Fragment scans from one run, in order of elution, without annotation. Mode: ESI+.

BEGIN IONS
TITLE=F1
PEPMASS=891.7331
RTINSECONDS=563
575.5016 29
576.5046 50
577.5161 29
578.5196 49
591.4957 65
592.4987 94
604.5361 31
617.5111 60
618.5142 100
874.7524 39
END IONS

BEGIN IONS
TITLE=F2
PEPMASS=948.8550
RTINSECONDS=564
102.1276 100
601.5204 41
602.5170 24
603.5304 50
883.7669 20
895.7262 19
897.7853 18
913.7627 19
913.8144 58
931.7399 24
END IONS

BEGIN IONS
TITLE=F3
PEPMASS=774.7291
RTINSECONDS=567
161.1341 7
501.3934 50
518.4926 6
520.5074 58
536.5045 14
538.5178 5
551.5024 100
774.7314 75
END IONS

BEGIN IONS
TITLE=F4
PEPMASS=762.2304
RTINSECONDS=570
184.0794 34
463.3850 18
465.3990 100
495.4470 75
520.4634 77
573.4811 20
577.5153 41
END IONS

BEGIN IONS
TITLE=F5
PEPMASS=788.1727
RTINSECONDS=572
250.2599 27
488.4786 100
490.4994 84
491.4177 25
493.4331 35
523.4663 39
549.4893 20
577.5197 41
603.5277 35
770.7422 32
END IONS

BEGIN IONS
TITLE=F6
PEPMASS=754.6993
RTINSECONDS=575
454.3961 60
455.4016 47
480.4152 93
481.4156 100
494.4283 40
495.4311 43
509.4463 41
537.4758 57
578.5184 37
579.5233 84
END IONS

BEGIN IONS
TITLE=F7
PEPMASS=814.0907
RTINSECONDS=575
89.1142 42
514.5035 71
516.5165 100
540.4873 39
549.4731 49
552.5098 79
553.5226 59
597.4937 41
796.7756 77
797.6862 47
END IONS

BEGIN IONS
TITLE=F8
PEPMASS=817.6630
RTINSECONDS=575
518.4290 38
519.4401 79
520.4429 100
521.4557 36
522.4592 56
546.4593 58
574.4904 52
599.5031 38
600.5057 85
800.6820 69
END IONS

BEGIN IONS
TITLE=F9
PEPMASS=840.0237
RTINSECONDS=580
88.1147 26
116.1446 17
524.4712 12
551.4967 16
565.4853 13
566.4828 19
578.5225 53
579.5238 100
580.5264 87
822.7217 23
END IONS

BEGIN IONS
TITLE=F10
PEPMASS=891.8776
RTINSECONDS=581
575.5043 5
576.5061 10
577.5179 46
578.5227 80
591.4968 21
592.5008 43
617.5125 45
618.5169 100
856.7452 7
874.7543 69
END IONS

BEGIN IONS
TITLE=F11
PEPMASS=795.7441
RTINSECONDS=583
495.4317 58
496.4400 60
521.4481 84
522.4545 100
523.4622 83
524.4651 62
549.4804 52
550.4844 62
577.5099 66
578.5129 74
END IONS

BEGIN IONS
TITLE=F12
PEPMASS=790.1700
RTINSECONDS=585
490.4967 100
492.5017 83
517.4182 33
517.4345 23
519.4284 33
519.4412 43
575.5161 40
603.5181 41
772.7406 35
772.7661 58
END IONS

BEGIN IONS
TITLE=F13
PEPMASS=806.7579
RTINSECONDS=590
507.4387 65
509.4552 62
521.4543 60
533.4545 52
535.4705 100
547.4702 91
561.4865 66
563.5017 35
575.5021 21
589.5163 31
END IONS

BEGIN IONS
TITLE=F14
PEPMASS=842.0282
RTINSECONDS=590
495.4364 38
496.4575 43
521.4591 48
523.4745 39
544.5440 100
574.4941 41
601.5444 84
824.6759 62
824.7131 62
824.7841 74
END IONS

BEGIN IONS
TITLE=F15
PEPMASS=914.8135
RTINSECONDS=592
88.1136 16
577.5160 2
601.5179 5
603.5326 47
615.4965 3
897.7494 10
914.8042 100
END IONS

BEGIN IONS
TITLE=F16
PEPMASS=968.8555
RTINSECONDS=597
88.1142 11
89.1154 3
116.1441 44
601.5266 7
623.4954 5
669.4415 8
671.4471 4
671.4882 6
951.7125 6
968.8585 100
END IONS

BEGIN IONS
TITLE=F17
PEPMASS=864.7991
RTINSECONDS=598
88.1139 20
549.4912 2
551.4986 2
577.5176 14
591.5038 2
605.5481 7
847.7559 1
864.7942 100
END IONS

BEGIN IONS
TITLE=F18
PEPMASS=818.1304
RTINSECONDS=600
519.4398 90
521.4555 77
521.4705 47
523.4725 96
545.4418 34
545.4675 100
547.4763 94
573.4881 87
575.4905 87
801.7194 29
END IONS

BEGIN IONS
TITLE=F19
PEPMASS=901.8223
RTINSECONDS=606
599.5049 8
600.5056 36
601.5085 84
602.5165 100
603.5253 96
604.5289 76
605.5421 9
606.5432 7
866.7576 7
884.7662 69
END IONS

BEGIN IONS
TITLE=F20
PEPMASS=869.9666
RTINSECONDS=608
523.4672 73
524.4707 100
550.4830 28
573.4944 31
575.5002 54
596.4647 22
597.4854 41
623.4992 34
624.4982 21
852.7120 24
END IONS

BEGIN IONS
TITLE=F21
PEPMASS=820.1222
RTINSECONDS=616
521.4694 11
523.4669 100
547.4573 36
547.4793 64
547.5037 11
548.4757 15
549.4734 32
575.5002 43
577.5112 15
603.5347 27
END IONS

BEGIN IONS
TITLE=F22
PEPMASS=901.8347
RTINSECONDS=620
601.5192 57
602.5228 100
603.5347 31
604.5381 55
884.7770 22
END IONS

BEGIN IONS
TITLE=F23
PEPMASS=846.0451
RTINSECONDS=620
547.4814 13
549.4944 100
563.5114 33
573.4866 59
574.4933 13
575.4985 46
577.5131 20
578.5142 20
603.5331 20
END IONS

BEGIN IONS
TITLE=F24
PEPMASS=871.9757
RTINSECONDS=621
524.4761 46
551.4913 47
573.4908 96
574.4868 53
575.5146 67
576.4948 80
598.4901 66
599.5048 100
854.7432 62
855.7381 59
END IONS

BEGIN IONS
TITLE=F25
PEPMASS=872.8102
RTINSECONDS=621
263.2383 4
573.4875 44
575.5023 100
577.5182 25
599.5024 83
601.5189 27
837.7324 6
855.7426 48
END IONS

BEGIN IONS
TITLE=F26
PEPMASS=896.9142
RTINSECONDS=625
313.2746 10
549.4857 34
551.5027 100
575.5024 49
577.5182 28
597.4868 22
599.5021 33
601.5182 11
623.5026 76
879.7425 44
END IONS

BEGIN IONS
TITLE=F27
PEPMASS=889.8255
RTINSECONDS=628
576.5053 8
589.5174 48
590.5200 100
591.5325 19
592.5364 35
601.5172 16
602.5215 33
603.5332 18
604.5357 33
872.7770 13
END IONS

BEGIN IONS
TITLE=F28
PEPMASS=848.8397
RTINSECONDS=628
549.4843 90
551.5015 37
575.4996 100
577.5154 70
603.5324 24
831.7394 8
END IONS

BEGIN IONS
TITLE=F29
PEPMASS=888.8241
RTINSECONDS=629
575.5023 10
589.5175 100
591.5320 40
601.5179 38
603.5337 37
615.5309 7
871.7711 10
END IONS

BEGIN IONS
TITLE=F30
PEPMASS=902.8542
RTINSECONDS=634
601.5171 10
602.5213 23
603.5311 100
604.5375 11
605.5417 15
885.7828 10
END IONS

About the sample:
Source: Homo sapiens
Run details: method: positive ion mode; dose: 1 uM; material: white adipose tissue; time: 7 days
Project: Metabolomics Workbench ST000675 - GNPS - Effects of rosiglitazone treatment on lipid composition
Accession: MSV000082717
